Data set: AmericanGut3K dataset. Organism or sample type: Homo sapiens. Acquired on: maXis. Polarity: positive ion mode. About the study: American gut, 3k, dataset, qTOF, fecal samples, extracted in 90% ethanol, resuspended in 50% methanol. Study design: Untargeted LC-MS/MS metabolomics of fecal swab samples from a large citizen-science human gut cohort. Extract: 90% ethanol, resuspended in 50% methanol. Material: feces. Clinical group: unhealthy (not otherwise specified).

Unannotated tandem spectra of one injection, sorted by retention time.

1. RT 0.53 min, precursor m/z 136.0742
strong (>30%): 136.0748
medium (5-30%): 91.0536 131.0200 116.0708 107.0478 89.1084 122.0869 96.0513

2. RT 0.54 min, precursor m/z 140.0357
strong (>30%): 140.0345 122.0248
medium (5-30%): 112.0432
weak (<5%): 131.9710 112.0789 126.9736 121.9679

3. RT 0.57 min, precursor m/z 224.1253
strong (>30%): 123.0451 165.0542
medium (5-30%): 147.0472 119.0501 119.0381 124.0488 166.0548 162.0551 121.0669 209.1303 130.0934 150.1376 133.0560 84.0827 131.1098 114.9707 91.0532 154.0716 204.9290 178.0688 95.0513 79.0562 201.9665 112.0765 82.0673 200.0586 154.9354 184.9725 137.0423 175.0303 206.0466
weak (<5%): 155.0486 125.0729 122.0563 178.2061

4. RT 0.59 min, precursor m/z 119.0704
strong (>30%): 100.0773 90.0936

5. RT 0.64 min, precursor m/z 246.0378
strong (>30%): 246.0375
medium (5-30%): 116.0777
weak (<5%): 138.0607 219.0063 90.0556 116.0529 130.0845 210.0748 199.1509 228.0202 74.9525 183.0622 83.0468 153.0904 114.0551 86.0946 92.0584 153.9755 95.0154

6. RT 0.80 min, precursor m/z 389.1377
strong (>30%): 120.0830 166.0868
medium (5-30%): 167.0902 121.0844 213.0921 140.0691 229.1389 232.9685 245.1088 130.0874 245.0787 321.1391 149.0671 187.1102 284.1039 193.0694 209.0074 363.0698 197.1256 370.1636 368.0353 126.0556 193.0157 224.0537 222.1267 250.1351 274.0045 171.0762 162.0535 167.0540 246.0358 346.9619 370.1241 279.9500

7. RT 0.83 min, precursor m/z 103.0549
strong (>30%): 103.0548
medium (5-30%): 102.0824 102.0514
weak (<5%): 103.0027

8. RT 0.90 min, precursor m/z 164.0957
strong (>30%): 164.0937 120.0816
weak (<5%): 149.0593 125.9904

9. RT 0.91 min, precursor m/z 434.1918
strong (>30%): 434.1898
medium (5-30%): 323.1568 235.0609 392.1795 159.0585 137.0426 163.0883 169.1012 328.1776 338.0126 410.3719 414.2162 271.0386 304.0832 146.0261 403.3514 205.1480 290.0639 201.0698 359.1748 361.4276 417.1797 374.1645 135.0421 257.1991 301.1690 335.1565 166.0855 213.9120 313.1784
weak (<5%): 204.0819 217.1205 286.9796

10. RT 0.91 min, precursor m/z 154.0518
strong (>30%): 154.0511
medium (5-30%): 91.0544 122.0414 136.0772 136.0445

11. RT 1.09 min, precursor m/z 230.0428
strong (>30%): 230.0420 126.0934
medium (5-30%): 187.1093 167.0764 171.1163 79.0572 125.0584 175.0768 185.0929 171.9671 161.1261 201.1178 187.9595 116.0723

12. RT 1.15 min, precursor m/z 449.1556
strong (>30%): 242.1020
medium (5-30%): 230.0396 243.1057 246.1461 231.0478 244.1021 84.0396 227.0517 217.1106 109.0247 300.0437 183.0263 264.0674 322.1218 421.1024 244.1381 307.1150 242.0363 127.0615 167.0543 416.0362
weak (<5%): 433.4096 130.0675 253.0659 302.1075 447.2987
